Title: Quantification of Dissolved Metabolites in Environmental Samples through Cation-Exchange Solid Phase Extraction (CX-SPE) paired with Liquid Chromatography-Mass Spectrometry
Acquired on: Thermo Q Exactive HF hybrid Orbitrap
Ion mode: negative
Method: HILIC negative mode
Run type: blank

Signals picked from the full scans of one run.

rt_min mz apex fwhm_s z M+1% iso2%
0.84 230.105 8.4e4 10 - - -
0.84 215.105 6.5e4 8 - - -
0.84 170.047 4.8e4 8 - - -
0.84 147.056 4.2e4 12 - - -
0.85 218.105 6.3e4 43 - - -
0.85 312.172 4.8e4 36 - - -
0.87 133.065 7.1e4 49 - - -
0.87 166.957 6.4e4 69 - - -
0.87 328.156 5.8e4 37 - - -
0.87 112.051 3.9e4 8 - - -
0.88 61.027 8.8e4 15 - - -
0.88 178.073 4.0e4 8 - - -
0.91 258.921 3.6e4 19 - - -
0.96 191.093 1.2e5 22 - - -
0.96 102.055 1.1e5 35 - - -
0.96 155.035 8.1e4 8 - - -
0.96 172.070 6.4e4 18 - - -
0.96 113.060 5.1e4 68 - - -
0.96 250.145 3.7e4 6 - - -
0.98 142.040 1.3e5 22 - - -
0.98 174.067 1.1e5 12 - - -
0.98 239.105 9.0e4 11 - - -
0.98 252.100 8.9e4 5 - - -
0.98 227.236 7.4e4 7 - - -
0.98 93.028 6.7e4 10 - - -
0.98 215.105 6.6e4 17 - - -
0.98 93.020 5.9e4 19 - - -
0.98 129.045 4.8e4 19 - - -
0.98 205.073 4.4e4 5 - - -
0.99 227.232 5.7e4 8 - - -
0.99 82.960 5.6e4 31 - - -
1.01 165.077 1.0e5 22 - - -
1.01 139.050 9.7e4 6 - - -
1.01 326.188 6.3e4 17 - - -
1.01 151.051 4.7e4 34 - - -
1.01 134.054 4.6e4 30 - - -
1.01 129.030 4.5e4 24 - - -
1.01 96.019 4.3e4 21 - - -
1.01 176.046 4.0e4 8 - - -
1.02 65.997 2.8e5 8 - - -
1.02 93.008 2.6e5 7 - - -
1.02 67.029 2.4e5 8 - - -
1.02 69.008 2.3e5 4 - - -
1.02 123.067 2.2e5 9 - - -
1.02 108.019 2.2e5 7 - - -
1.02 161.082 2.0e5 8 - - -
1.02 161.046 1.7e5 7 - - -
1.02 184.062 1.6e5 21 - - -
1.02 76.987 1.4e5 4 - - -
1.02 94.040 1.2e5 7 - - -
1.02 76.003 1.1e5 4 - - -
1.02 79.029 1.1e5 8 - - -
1.02 152.046 9.7e4 15 - - -
1.02 112.039 6.7e4 27 - - -
1.02 112.051 5.6e4 26 - - -
1.02 180.077 4.2e4 6 - - -
1.04 119.035 6.3e4 8 - - -
1.04 421.169 5.3e4 53 - - -
1.04 173.957 4.8e4 9 - - -
1.06 125.071 4.7e4 25 - - -
1.06 231.100 4.2e4 30 - - -
1.07 281.249 5.9e4 15 - - -
1.07 135.035 4.5e4 26 - - -
1.09 158.046 1.3e5 13 - - -
1.09 115.029 9.5e4 20 - - -
1.09 229.084 9.0e4 20 - - -
1.09 378.146 7.3e4 28 - - -
1.09 170.072 6.0e4 7 - - -
1.09 182.047 5.9e4 19 - - -
1.09 226.073 5.4e4 8 - - -
1.09 240.089 4.7e4 18 - - -
1.09 146.097 3.8e4 7 - - -
1.10 198.078 2.6e5 22 - - -
1.10 116.024 2.5e5 21 - - -
1.10 189.078 2.5e5 21 - - -
1.10 149.046 2.3e5 12 - - -
1.10 121.040 2.2e5 21 - - -
1.10 190.073 1.7e5 21 - - -
1.10 183.067 1.6e5 13 - - -
1.10 107.037 1.4e5 22 - - -
1.10 156.056 1.4e5 20 - - -
1.10 199.073 9.7e4 33 - - -
1.10 227.105 9.1e4 15 - - -
1.10 147.030 8.2e4 21 - - -
1.10 189.089 7.5e4 26 - - -
1.10 241.085 7.4e4 10 - - -
1.10 117.020 7.3e4 13 - - -
1.10 146.046 6.6e4 37 - - -
1.10 158.035 6.2e4 11 - - -
1.10 170.046 6.0e4 17 - - -
1.10 178.061 5.8e4 6 - - -
1.10 176.094 5.7e4 12 - - -
1.10 159.030 4.7e4 38 - - -
1.10 103.029 4.6e4 8 - - -
1.10 149.054 4.6e4 29 - - -
1.10 172.051 4.4e4 13 - - -
1.10 192.089 4.2e4 21 - - -
1.10 164.065 4.1e4 21 - - -
1.10 154.061 3.8e4 18 - - -
1.10 119.043 3.8e4 22 - - -
1.10 152.082 3.7e4 9 - - -
1.12 123.901 7.9e4 36 - - -
1.12 143.070 5.9e4 59 - - -
1.12 164.035 4.9e4 19 - - -
1.12 180.103 4.7e4 14 - - -
1.12 116.958 4.2e4 31 - - -
1.13 249.970 1.3e5 85 - - -
1.13 61.017 9.0e4 8 - - -
1.13 193.073 5.8e4 22 - - -
1.13 252.101 5.6e4 11 - - -
1.13 227.057 5.4e4 75 - - -
1.13 205.073 5.4e4 13 - - -
1.13 93.028 4.4e4 9 - - -
1.13 183.004 3.6e4 8 - - -
1.15 248.054 1.0e5 85 - - -
1.15 188.057 9.1e4 21 - - -
1.15 227.224 7.0e4 10 - - -
1.15 179.093 5.7e4 34 - - -
1.15 179.057 5.4e4 22 - - -
1.15 170.101 5.1e4 67 - - -
1.15 68.024 4.5e4 4 - - -
1.16 61.998 1.1e5 20 - - -
1.16 135.030 9.4e4 9 - - -
1.16 61.027 7.9e4 25 - - -
1.16 156.066 7.1e4 13 - - -
1.16 227.228 6.3e4 7 - - -
1.16 61.009 5.7e4 13 - - -
1.16 61.005 4.8e4 30 - - -
1.16 93.018 4.7e4 37 - - -
1.16 207.050 4.3e4 10 - - -
1.16 254.104 3.7e4 6 - - -
1.16 198.954 3.7e4 31 - - -
1.18 108.019 2.0e5 12 - - -
1.18 61.115 1.6e5 6 - - -
1.18 104.024 1.2e5 12 - - -
1.18 94.004 5.7e4 12 - - -
1.18 160.070 4.1e4 26 - - -
1.18 211.912 3.8e4 7 - - -
1.20 200.094 1.7e5 21 - - -
1.20 135.056 1.4e5 13 - - -
1.20 214.109 5.8e4 10 - - -
1.20 266.116 4.4e4 25 - - -
1.20 117.055 4.0e4 22 - - -
1.21 96.044 5.0e4 9 - - -
1.21 88.039 4.4e4 14 - - -
1.23 89.013 2.1e5 14 - - -
1.23 167.053 1.3e5 20 - - -
1.23 281.249 5.4e4 14 - - -
1.23 119.048 4.6e4 24 - - -
1.23 168.030 4.1e4 45 - - -
1.24 200.057 6.4e4 22 - - -
1.24 178.073 6.2e4 18 - - -
1.24 92.026 4.0e4 7 - - -
1.26 260.129 4.7e4 64 - - -
1.26 379.138 4.3e4 22 - - -
1.27 215.010 6.1e4 68 - - -
1.27 257.240 5.7e4 23 - - -
1.27 167.836 4.2e4 9 - - -
1.27 250.145 4.1e4 12 - - -
1.27 228.205 3.8e4 20 - - -
1.30 167.053 1.1e5 4 - - -
1.30 227.219 6.1e4 8 - - -
1.30 100.960 5.2e4 29 - - -
1.30 471.943 5.1e4 8 - - -
1.30 285.271 4.2e4 11 - - -
1.32 154.947 1.5e5 73 - - -
1.32 265.148 7.1e4 53 - - -
1.32 178.054 5.9e4 27 - - -
1.32 147.019 5.4e4 35 - - -
1.32 61.010 4.1e4 10 - - -
1.34 337.907 1.1e5 18 - - -
1.34 132.867 9.9e4 37 - - -
1.34 208.934 8.5e4 13 - - -
1.35 115.029 9.5e4 6 - - -
1.35 172.070 7.0e4 5 - - -
1.35 129.045 5.2e4 8 - - -
1.35 215.105 5.1e4 9 - - -
1.35 241.085 5.0e4 8 - - -
1.35 134.054 4.9e4 8 - - -
1.35 182.047 4.2e4 9 - - -
1.37 239.067 2.9e5 8 - - -
1.37 238.072 1.3e5 8 - - -
1.37 252.088 7.0e4 8 - - -
1.38 223.028 4.5e4 9 - - -
1.40 222.077 1.7e5 8 - - -
1.40 165.040 1.2e5 12 - - -
1.40 209.085 7.5e4 8 - - -
1.40 183.004 3.8e4 11 - - -
1.41 239.129 1.8e5 10 - - -
1.41 168.989 1.3e5 5 - - -
1.41 207.139 9.5e4 10 - - -
1.41 421.112 7.2e4 7 - - -
1.41 317.107 6.0e4 4 - - -
1.41 294.066 4.3e4 5 - - -
1.43 195.139 1.8e5 9 - - -
1.43 224.056 7.1e4 6 - - -
1.43 201.149 5.0e4 6 - - -
1.43 169.061 4.4e4 4 - - -
1.43 111.008 4.1e4 6 - - -
1.43 157.086 3.8e4 12 - - -
1.45 144.056 2.7e5 6 - - -
1.45 123.067 2.6e5 7 - - -
1.45 119.060 1.7e5 7 - - -
1.45 200.094 1.5e5 7 - - -
1.45 210.078 1.4e5 5 - - -
1.45 224.093 1.1e5 7 - - -
1.45 158.072 1.1e5 6 - - -
1.45 188.094 1.0e5 5 - - -
1.45 160.062 1.0e5 5 - - -
1.45 169.052 9.5e4 6 - - -
1.45 151.062 8.5e4 11 - - -
1.45 221.154 7.9e4 8 - - -
1.45 197.083 7.1e4 11 - - -
1.45 210.041 7.0e4 5 - - -
1.45 241.145 5.8e4 6 - - -
1.45 176.094 5.2e4 9 - - -
1.45 137.046 4.8e4 4 - - -
1.45 301.145 4.6e4 7 - - -
1.45 76.003 4.1e4 9 - - -
1.46 255.026 2.7e5 7 - - -
1.46 211.036 1.9e5 6 - - -
1.46 326.086 1.6e5 8 - - -
1.46 202.073 1.5e5 5 - - -
1.46 108.019 1.5e5 7 - - -
1.46 216.089 1.4e5 7 - - -
1.46 133.040 1.3e5 10 - - -
1.46 281.151 1.3e5 5 - - -
1.46 281.118 1.2e5 7 - - -
1.46 193.090 1.1e5 5 - - -
1.46 230.140 1.0e5 5 - - -
1.46 247.098 8.3e4 5 - - -
1.46 227.165 8.0e4 5 - - -
1.46 249.150 6.8e4 5 - - -
1.46 76.987 6.5e4 10 - - -
1.46 181.159 6.2e4 6 - - -
1.46 158.035 5.8e4 8 - - -
1.46 236.105 4.8e4 4 - - -
1.46 309.172 4.7e4 6 - - -
1.48 237.129 2.8e5 6 1 26 -
1.48 187.133 2.4e5 7 - - -
1.48 278.119 2.0e5 6 - - -
1.48 226.108 1.1e5 84 - - -
1.48 104.024 1.0e5 7 - - -
1.48 219.139 6.7e4 7 - - -
1.48 176.057 5.4e4 6 - - -
1.48 127.075 4.8e4 18 - - -
1.49 255.102 1.2e5 7 - - -
1.49 231.102 7.3e4 4 - - -
1.51 213.149 2.5e5 7 - - -
1.51 267.103 1.3e5 5 - - -
1.51 257.118 9.1e4 5 - - -
1.51 169.834 6.6e4 16 - - -
1.52 269.083 1.4e5 7 - - -
1.52 77.968 1.3e5 85 - - -
1.54 279.103 1.9e5 5 - - -
1.59 191.107 2.0e5 7 - - -
1.60 116.933 2.8e5 17 - - -
1.60 162.078 2.6e5 6 - - -
1.60 80.011 2.5e5 170 - - -
1.60 173.083 2.3e5 12 - - -
1.62 173.117 2.5e5 8 - - -
1.63 216.070 2.8e5 8 - - -
1.63 211.846 2.6e5 11 - - -
1.63 325.185 2.5e5 39 - - -
1.63 215.068 2.3e5 8 - - -
1.71 185.083 2.7e5 3 - - -
1.71 207.081 2.1e5 5 - - -
1.71 111.019 2.1e5 4 - - -
1.71 114.019 1.7e5 7 - - -
1.71 122.967 1.5e5 14 - - -
1.72 125.035 2.3e5 6 - - -
1.72 133.040 2.2e5 6 - - -
1.72 225.089 2.1e5 6 - - -
1.72 163.076 2.0e5 12 - - -
1.72 94.029 1.8e5 5 - - -
1.72 84.008 1.8e5 4 - - -
1.72 381.204 1.7e5 14 - - -
1.72 165.078 1.7e5 7 - - -
1.72 119.024 1.6e5 5 - - -
1.72 94.040 1.6e5 7 - - -
1.72 160.062 1.6e5 7 - - -
1.72 117.045 1.4e5 5 - - -
1.72 174.067 1.3e5 7 - - -
1.72 112.998 1.2e5 7 - - -
1.74 61.115 2.3e5 5 - - -
1.74 61.017 2.3e5 7 - - -
1.74 61.027 1.2e5 4 - - -
1.74 61.004 8.8e4 9 - - -
1.75 239.140 1.6e5 41 - - -
1.75 201.113 1.4e5 4 - - -
1.75 84.044 9.0e4 7 - - -
1.75 99.044 8.6e4 20 - - -
1.77 145.086 2.5e5 7 - - -
1.77 201.981 1.7e5 6 - - -
1.77 248.054 1.4e5 11 - - -
1.79 170.027 1.8e5 13 - - -
1.80 239.035 1.7e5 8 - - -
1.80 151.039 7.5e4 13 - - -
1.80 139.050 5.6e4 5 - - -
1.82 190.050 1.6e5 6 - - -
1.82 146.060 1.4e5 4 - - -
1.82 118.029 1.0e5 5 - - -
1.83 145.122 1.3e5 6 - - -
1.83 185.027 1.1e5 9 - - -
1.83 169.123 1.0e5 11 - - -
1.83 232.968 9.5e4 5 - - -
1.83 180.030 7.6e4 10 - - -
1.83 115.003 6.9e4 70 - - -
1.83 215.082 6.8e4 6 - - -
1.83 151.076 6.1e4 13 - - -
1.83 111.008 4.6e4 17 - - -
1.83 178.054 4.3e4 9 - - -
1.85 207.012 7.7e4 6 - - -
1.87 185.064 2.1e5 6 - - -
1.87 228.161 1.6e5 5 - - -
1.87 166.957 4.8e4 7 - - -
1.87 179.071 4.1e4 7 - - -
1.87 114.055 3.8e4 8 - - -
1.88 112.985 2.6e5 6 - - -
1.88 227.002 2.3e5 10 - - -
1.88 187.133 1.6e5 9 - - -
1.88 191.071 1.3e5 11 - - -
1.88 167.836 6.0e4 26 - - -
1.90 167.053 1.1e5 14 - - -
1.90 141.091 1.1e5 11 - - -
1.90 183.011 9.6e4 6 - - -
1.90 136.991 6.4e4 10 - - -
1.90 184.109 5.7e4 5 - - -
1.90 156.066 5.0e4 10 - - -
1.91 243.033 1.7e5 7 - - -
1.91 139.021 1.6e5 7 - - -
1.91 165.030 1.1e5 8 - - -
1.91 188.035 7.2e4 8 - - -
1.93 154.087 1.8e5 29 - - -
1.93 200.986 1.6e5 8 - - -
1.93 155.071 1.6e5 7 - - -
1.93 211.007 1.1e5 5 - - -
1.93 197.082 9.9e4 24 - - -
1.93 221.154 5.9e4 15 - - -
1.93 339.905 4.4e4 8 - - -
1.95 193.050 8.1e4 10 - - -
1.95 92.026 5.6e4 6 - - -
1.96 237.077 2.2e5 6 - - -
1.96 169.833 1.0e5 10 - - -
1.96 111.044 9.0e4 11 - - -
1.96 296.142 8.7e4 10 - - -
1.96 157.011 8.2e4 30 - - -
1.96 388.051 7.1e4 4 - - -
1.96 283.985 6.3e4 8 - - -
1.98 89.013 2.2e5 18 - - -
1.98 220.989 2.1e5 6 - - -
1.98 155.988 1.7e5 6 - - -
1.98 260.982 8.4e4 5 - - -
1.98 306.086 8.4e4 6 - - -
1.98 372.973 7.8e4 6 - - -
1.98 170.082 5.2e4 17 - - -
1.98 306.076 5.1e4 6 - - -
1.99 129.055 2.8e5 6 - - -
1.99 410.096 1.7e5 7 - - -
1.99 120.045 1.1e5 8 - - -
1.99 220.976 1.1e5 4 - - -
1.99 421.004 9.6e4 4 - - -
1.99 182.046 7.4e4 10 - - -
1.99 151.051 6.5e4 31 - - -
1.99 131.043 6.1e4 10 - - -
1.99 94.004 5.2e4 17 - - -
1.99 193.073 4.7e4 21 - - -
1.99 241.218 4.4e4 9 - - -
1.99 254.104 4.0e4 16 - - -
2.01 148.070 2.9e5 7 - - -
2.01 153.006 9.6e4 6 - - -
2.01 212.134 8.2e4 5 - - -
2.01 265.158 5.2e4 10 - - -
2.01 158.090 4.8e4 12 - - -
2.01 82.960 4.5e4 8 - - -
2.01 88.003 4.0e4 17 - - -
2.02 180.033 2.7e5 5 - - -
2.02 171.831 6.3e4 8 - - -
2.02 135.035 4.3e4 23 - - -
2.02 125.023 4.1e4 6 - - -
2.02 419.187 3.7e4 15 - - -
2.04 198.078 2.9e5 19 - - -
2.04 189.078 2.8e5 6 - - -
2.04 116.024 2.8e5 19 - - -
2.04 162.078 2.8e5 13 - - -
2.04 134.071 2.6e5 12 - - -
2.04 225.089 2.5e5 4 - - -
2.04 174.078 2.1e5 9 - - -
2.04 135.056 1.9e5 4 - - -
2.04 202.073 1.9e5 19 - - -
2.04 161.046 1.9e5 13 - - -
2.04 210.078 1.8e5 10 - - -
2.04 104.024 1.8e5 6 - - -
2.04 160.051 1.7e5 19 - - -
2.04 148.062 1.7e5 6 - - -
2.04 188.094 1.6e5 6 - - -
2.04 79.029 1.6e5 9 - - -
2.04 158.072 1.6e5 14 - - -
2.04 156.056 1.5e5 8 - - -
2.04 158.046 1.5e5 4 - - -
